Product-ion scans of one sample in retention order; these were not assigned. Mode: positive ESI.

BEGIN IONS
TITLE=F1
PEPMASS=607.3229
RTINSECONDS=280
607.323 108
605.390 62
388.213 193
387.211 999
370.203 91
369.201 492
366.145 84
365.140 62
353.234 75
351.189 105
287.119 97
269.110 87
261.113 77
180.105 172
END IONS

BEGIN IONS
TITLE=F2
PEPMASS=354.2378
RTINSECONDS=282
354.238 999
352.220 610
351.220 284
334.200 160
283.127 142
255.120 148
247.086 181
229.079 291
215.025 184
197.014 246
173.084 198
165.092 147
133.103 198
105.036 215
END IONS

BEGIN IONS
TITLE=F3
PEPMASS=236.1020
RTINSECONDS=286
227.061 999
209.052 332
207.056 198
201.046 265
191.041 109
189.046 849
183.034 124
171.035 369
167.024 111
163.077 169
155.040 117
153.024 283
131.003 146
105.034 551
END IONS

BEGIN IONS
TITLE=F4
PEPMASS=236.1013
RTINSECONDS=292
228.065 104
227.061 999
215.060 117
209.052 361
207.056 158
201.045 211
199.066 112
193.040 103
191.040 97
189.045 628
183.034 157
171.035 430
153.024 229
105.034 242
END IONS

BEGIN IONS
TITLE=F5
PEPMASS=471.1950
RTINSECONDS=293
471.194 711
469.283 107
319.110 208
302.103 84
301.099 506
283.087 82
263.083 640
262.116 169
261.112 999
259.087 85
245.072 546
233.080 268
227.061 210
180.105 79
END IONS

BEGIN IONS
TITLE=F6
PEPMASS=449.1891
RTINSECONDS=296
449.189 999
447.277 258
447.239 353
326.108 140
278.142 627
218.155 250
216.140 328
204.045 632
170.120 199
150.056 387
134.062 236
133.066 223
124.087 380
104.049 136
END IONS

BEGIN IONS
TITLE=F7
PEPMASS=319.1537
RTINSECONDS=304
319.153 999
317.225 32
305.263 37
302.250 46
302.176 90
256.170 31
246.112 37
245.071 38
232.132 39
215.025 51
197.115 227
196.999 36
166.088 38
145.101 31
END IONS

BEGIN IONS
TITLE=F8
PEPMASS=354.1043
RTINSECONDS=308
354.105 999
352.218 175
351.219 148
335.267 138
335.189 208
303.115 134
285.105 148
259.124 143
215.025 216
179.002 147
149.062 149
105.070 195
105.033 229
95.085 207
END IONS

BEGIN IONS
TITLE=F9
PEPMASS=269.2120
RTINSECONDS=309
267.158 999
263.081 88
249.149 241
237.103 220
215.025 88
197.017 104
189.042 104
183.080 127
133.101 154
119.086 91
105.070 114
95.086 247
91.055 170
81.070 102
END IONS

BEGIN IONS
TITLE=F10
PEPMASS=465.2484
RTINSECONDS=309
465.247 999
463.312 351
463.267 666
463.234 430
462.288 178
446.327 209
307.239 189
291.214 264
290.214 612
245.078 388
233.075 188
180.102 422
170.117 225
149.061 267
END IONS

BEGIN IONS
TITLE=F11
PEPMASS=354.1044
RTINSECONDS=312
354.105 999
352.216 370
351.211 298
335.192 298
303.114 855
285.102 687
275.122 370
267.091 292
259.122 708
241.114 833
149.057 360
135.117 278
119.086 268
107.089 260
END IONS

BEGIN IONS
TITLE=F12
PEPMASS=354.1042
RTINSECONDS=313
354.106 999
352.286 221
352.217 327
351.215 305
285.101 186
257.109 202
245.071 186
225.043 227
215.023 243
151.108 225
147.115 198
119.084 196
107.088 177
105.033 425
END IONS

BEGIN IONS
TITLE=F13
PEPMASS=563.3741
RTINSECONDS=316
563.377 999
561.342 106
560.335 13
505.318 15
503.305 6
447.272 19
353.103 20
337.101 7
323.181 12
277.175 6
261.110 19
233.081 10
227.129 9
180.104 8
END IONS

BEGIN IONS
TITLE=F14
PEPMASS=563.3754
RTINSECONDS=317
563.376 999
561.343 112
560.323 12
505.311 11
447.270 16
445.257 9
421.254 8
337.101 8
323.185 20
267.159 8
261.111 24
227.127 10
189.115 8
125.097 9
END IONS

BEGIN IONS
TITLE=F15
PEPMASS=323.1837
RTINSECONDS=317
323.184 204
321.299 999
321.201 117
320.296 274
305.260 151
216.029 97
215.022 283
197.013 252
194.120 111
191.106 89
179.002 219
165.089 149
163.077 127
80.050 161
END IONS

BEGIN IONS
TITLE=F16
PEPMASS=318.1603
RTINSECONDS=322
242.070 482
240.054 45
225.062 49
224.059 329
206.048 185
181.106 72
180.102 999
138.091 100
121.088 44
120.080 56
END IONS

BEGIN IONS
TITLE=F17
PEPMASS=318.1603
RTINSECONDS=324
242.070 484
240.053 56
224.060 330
206.049 209
181.106 107
180.102 999
138.092 86
120.081 52
END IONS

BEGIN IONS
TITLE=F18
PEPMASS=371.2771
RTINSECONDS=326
371.277 999
369.259 100
369.203 28
353.198 141
335.192 78
243.059 26
219.054 43
207.052 27
189.045 39
149.059 41
133.101 39
121.101 37
105.032 31
95.085 26
END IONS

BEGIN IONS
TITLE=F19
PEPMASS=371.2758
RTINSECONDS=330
371.276 999
369.299 21
369.261 80
369.222 23
353.201 122
336.194 28
335.189 55
281.215 21
263.078 25
245.065 20
233.070 23
229.143 20
149.011 20
109.100 33
END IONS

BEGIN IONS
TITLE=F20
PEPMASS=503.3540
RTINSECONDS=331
503.355 999
501.336 99
500.304 18
417.160 9
399.153 13
353.199 8
267.154 7
265.135 8
263.161 7
262.114 10
261.110 19
233.078 10
145.100 7
125.097 8
END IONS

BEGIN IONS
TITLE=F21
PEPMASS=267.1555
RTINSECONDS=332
267.157 999
265.148 94
249.144 179
229.080 97
209.058 110
197.013 78
189.044 74
175.067 76
121.103 93
109.103 118
107.084 74
105.033 118
81.069 113
79.057 93
END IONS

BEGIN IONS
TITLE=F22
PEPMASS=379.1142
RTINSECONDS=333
379.114 999
377.314 49
377.229 105
377.191 64
263.075 28
257.078 28
215.128 67
215.063 38
149.057 55
133.098 32
109.100 60
107.086 30
105.033 46
93.068 29
END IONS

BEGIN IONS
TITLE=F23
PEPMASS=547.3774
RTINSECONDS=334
547.379 999
545.352 104
387.239 22
338.108 11
337.102 56
308.097 13
307.093 93
267.156 10
261.108 30
233.078 17
227.128 13
189.112 17
171.101 13
125.096 24
END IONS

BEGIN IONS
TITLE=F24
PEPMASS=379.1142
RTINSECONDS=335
379.115 999
377.229 115
353.197 48
259.082 32
245.070 33
227.063 27
197.013 27
166.123 29
149.059 65
145.099 46
133.105 34
109.098 35
105.033 57
95.084 39
END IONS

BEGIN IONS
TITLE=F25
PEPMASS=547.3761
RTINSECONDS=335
547.379 999
545.351 120
433.288 13
431.277 13
387.237 23
359.243 14
338.108 16
337.104 50
307.093 40
261.110 21
233.077 19
189.111 16
171.100 16
125.095 37
END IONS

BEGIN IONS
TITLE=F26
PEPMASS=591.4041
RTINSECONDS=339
591.406 999
589.389 124
589.326 27
401.219 16
379.113 38
371.210 14
369.197 14
351.216 17
261.111 14
245.138 19
233.078 21
227.127 38
189.111 15
125.095 21
END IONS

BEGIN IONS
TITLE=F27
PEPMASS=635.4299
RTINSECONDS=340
635.432 999
633.415 102
633.325 25
632.409 11
632.365 14
575.239 9
451.161 13
371.203 10
337.106 16
335.216 8
321.167 22
277.181 9
261.110 8
227.128 13
END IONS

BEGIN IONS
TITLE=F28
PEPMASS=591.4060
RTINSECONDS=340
591.406 999
589.391 125
387.236 22
379.115 19
369.227 16
337.104 16
277.173 12
261.102 11
245.138 17
233.076 23
227.125 47
189.111 20
171.101 21
125.094 15
END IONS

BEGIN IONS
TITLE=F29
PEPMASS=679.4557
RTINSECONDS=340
679.457 999
677.438 109
493.239 16
385.189 25
371.209 16
367.208 21
366.137 16
365.137 55
365.103 23
337.234 14
337.103 34
335.219 26
321.170 18
133.087 18
END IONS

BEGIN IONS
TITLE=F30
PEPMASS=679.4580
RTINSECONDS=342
679.456 999
677.441 131
677.317 23
676.429 15
438.197 12
383.172 14
369.191 12
366.134 12
365.185 13
365.136 72
337.233 24
337.103 28
335.220 17
321.165 21
END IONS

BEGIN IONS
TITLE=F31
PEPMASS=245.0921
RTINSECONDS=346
181.068 187
173.013 169
146.995 194
140.984 152
135.079 862
132.042 362
128.984 371
123.037 456
119.085 229
119.060 171
110.975 362
107.084 999
98.975 544
91.054 318
END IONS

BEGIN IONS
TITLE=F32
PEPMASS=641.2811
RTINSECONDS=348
641.280 999
472.189 89
471.187 304
454.179 200
453.176 794
437.192 119
415.161 117
337.233 49
337.102 56
301.095 100
263.078 243
245.067 100
228.130 55
227.126 579
END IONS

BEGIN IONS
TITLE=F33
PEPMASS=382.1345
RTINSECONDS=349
382.131 852
379.237 282
371.206 250
355.183 260
353.202 201
351.189 189
337.173 144
335.144 165
263.078 150
247.089 153
229.072 168
213.037 999
119.084 200
109.099 205
END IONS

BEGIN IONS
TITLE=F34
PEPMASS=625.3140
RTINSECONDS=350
625.315 47
623.027 246
622.024 999
540.001 129
477.985 49
END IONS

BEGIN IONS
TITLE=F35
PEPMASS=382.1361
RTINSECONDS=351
382.134 728
379.238 95
355.177 126
353.193 163
335.143 246
259.093 90
243.096 150
214.041 110
213.035 999
163.076 89
133.100 88
123.114 110
107.088 126
95.085 124
END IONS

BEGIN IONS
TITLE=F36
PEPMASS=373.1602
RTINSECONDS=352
373.161 188
371.275 999
371.213 150
354.203 56
353.195 166
335.182 76
213.113 73
179.069 140
175.090 57
163.074 104
121.027 152
119.083 71
105.034 122
95.084 75
END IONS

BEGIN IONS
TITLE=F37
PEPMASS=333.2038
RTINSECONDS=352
333.199 619
331.183 395
285.097 217
247.085 357
243.091 174
231.089 180
229.072 203
217.072 143
199.061 134
149.057 999
107.085 160
105.032 208
95.085 182
93.068 140
END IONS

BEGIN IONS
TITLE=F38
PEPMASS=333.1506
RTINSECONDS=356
215.021 138
197.010 101
179.000 64
150.061 129
149.058 999
105.032 407
END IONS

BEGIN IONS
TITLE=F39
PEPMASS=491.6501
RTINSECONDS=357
476.105 102
475.101 365
389.087 93
371.076 155
335.095 131
334.093 999
285.061 79
267.051 82
215.020 93
197.010 79
178.999 56
150.061 73
149.058 671
105.032 440
END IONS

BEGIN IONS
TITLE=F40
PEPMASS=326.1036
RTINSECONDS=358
303.068 48
225.059 103
207.048 41
199.043 163
181.032 54
150.061 84
149.058 999
106.036 63
105.032 847
END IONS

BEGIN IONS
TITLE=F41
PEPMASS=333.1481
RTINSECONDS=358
215.020 69
197.010 58
150.061 121
149.058 999
105.032 358
END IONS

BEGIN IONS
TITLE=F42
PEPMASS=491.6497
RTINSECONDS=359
476.104 109
475.101 372
389.086 91
371.076 157
335.095 138
334.093 999
285.061 85
267.051 81
215.020 93
197.010 81
178.999 58
150.061 71
149.058 669
105.032 452
END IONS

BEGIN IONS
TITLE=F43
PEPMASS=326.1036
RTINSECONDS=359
303.066 55
225.058 95
207.047 41
199.043 132
181.033 64
150.061 78
149.057 999
106.035 56
105.032 831
95.047 51
END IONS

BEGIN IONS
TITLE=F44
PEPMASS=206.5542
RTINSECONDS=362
197.010 999
184.001 41
178.999 586
160.989 254
117.000 114
106.037 42
105.032 972
95.047 148
77.037 132
END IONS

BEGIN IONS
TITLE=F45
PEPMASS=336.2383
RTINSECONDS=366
285.062 210
265.133 187
261.099 184
247.081 301
231.088 401
229.069 187
215.020 428
197.010 402
178.999 212
150.060 302
149.057 854
105.032 999
95.085 203
81.069 186
END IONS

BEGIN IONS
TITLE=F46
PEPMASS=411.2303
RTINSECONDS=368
411.230 999
409.248 41
409.156 31
387.070 40
247.083 52
245.068 35
215.020 55
159.117 30
149.058 57
147.114 30
145.100 31
133.062 64
119.083 32
105.032 68
END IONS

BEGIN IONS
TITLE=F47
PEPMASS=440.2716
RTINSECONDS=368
391.234 113
374.224 118
373.222 538
371.201 182
355.209 144
353.193 92
300.259 254
299.254 999
268.261 167
261.097 137
247.081 165
180.986 109
155.009 311
98.983 90
END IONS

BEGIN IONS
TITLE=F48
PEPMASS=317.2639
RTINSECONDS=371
161.129 89
150.061 112
149.057 999
147.116 102
135.114 114
133.099 136
123.114 102
119.083 88
109.099 193
107.083 100
105.032 364
95.083 239
83.084 117
81.069 154
END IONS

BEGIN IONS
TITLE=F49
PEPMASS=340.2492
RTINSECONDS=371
340.248 862
338.233 476
338.104 557
337.201 229
285.059 251
267.050 317
245.067 200
215.020 999
197.010 648
178.998 425
163.074 285
149.058 211
121.026 668
105.031 422
END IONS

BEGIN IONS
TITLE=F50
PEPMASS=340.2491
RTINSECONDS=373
340.250 999
338.233 650
338.103 931
313.162 250
247.081 321
233.068 209
215.056 238
215.020 414
197.011 209
163.074 338
133.098 273
105.068 187
105.031 467
95.084 254
END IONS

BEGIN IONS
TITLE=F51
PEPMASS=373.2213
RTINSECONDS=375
371.271 999
371.177 181
353.203 89
351.184 56
311.184 74
261.097 66
247.083 185
245.066 66
219.050 66
161.061 55
149.094 92
149.056 96
123.042 97
95.083 69
END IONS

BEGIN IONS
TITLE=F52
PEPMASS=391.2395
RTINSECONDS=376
391.241 999
389.229 121
371.207 153
353.194 65
349.161 74
329.198 75
263.076 51
247.082 142
245.066 91
233.065 123
229.071 50
227.056 55
215.057 87
149.058 156
END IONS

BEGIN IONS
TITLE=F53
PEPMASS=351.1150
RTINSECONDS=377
351.116 999
349.226 61
329.193 88
312.185 54
311.183 116
293.175 56
261.096 64
247.082 200
233.064 118
231.052 58
229.072 111
215.058 98
95.084 67
93.068 49
END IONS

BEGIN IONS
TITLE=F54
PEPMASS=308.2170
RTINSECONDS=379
292.224 94
290.206 203
288.191 158
282.240 64
262.213 95
207.137 70
193.137 100
192.136 901
178.122 73
165.107 80
164.104 999
154.120 70
138.126 94
122.058 79
END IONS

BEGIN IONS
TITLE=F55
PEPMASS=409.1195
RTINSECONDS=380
409.120 999
407.271 99
407.233 117
407.142 138
406.163 78
405.155 328
387.143 112
329.197 72
311.185 81
263.076 110
245.063 100
133.099 72
107.083 76
105.033 77
END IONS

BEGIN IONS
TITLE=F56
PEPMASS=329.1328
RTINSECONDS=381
327.243 50
311.185 149
193.120 48
164.075 63
163.072 908
149.057 999
120.050 72
119.047 531
106.035 48
105.031 328
93.069 46
END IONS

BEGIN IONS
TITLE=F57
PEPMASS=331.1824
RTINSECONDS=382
331.185 195
329.194 88
311.183 94
164.075 89
163.072 621
150.060 125
149.057 999
120.050 61
119.047 377
105.031 287
91.053 53
END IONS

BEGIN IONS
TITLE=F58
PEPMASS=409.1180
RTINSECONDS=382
409.118 999
407.273 58
407.231 74
407.141 77
406.156 46
405.155 239
387.144 58
367.173 52
323.185 59
245.066 68
147.115 51
133.099 51
109.099 62
105.033 58
END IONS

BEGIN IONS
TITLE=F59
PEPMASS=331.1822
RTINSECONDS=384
331.182 919
329.191 106
311.186 226
293.173 88
215.057 62
215.022 63
193.119 93
163.071 68
150.061 118
149.056 999
147.114 65
109.100 79
105.032 479
95.086 107
END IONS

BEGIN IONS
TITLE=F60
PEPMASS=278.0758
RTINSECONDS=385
234.947 136
215.018 969
197.009 781
181.034 341
178.999 373
163.025 491
160.987 128
149.057 348
145.015 204
118.999 149
113.058 102
105.032 999
100.988 109
95.047 112
END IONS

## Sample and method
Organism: Homo sapiens
MS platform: impact
Preparation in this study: C18 reversed-phase UHPLC on a Bruker Maxis Impact, positive polarity LC-MS/MS. Solvent blanks, standard mixes and swab blanks run alongside samples.
Run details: material: Urine; method: C18 RP-UHPLC, positive mode, Bruker Maxis Impact
Title: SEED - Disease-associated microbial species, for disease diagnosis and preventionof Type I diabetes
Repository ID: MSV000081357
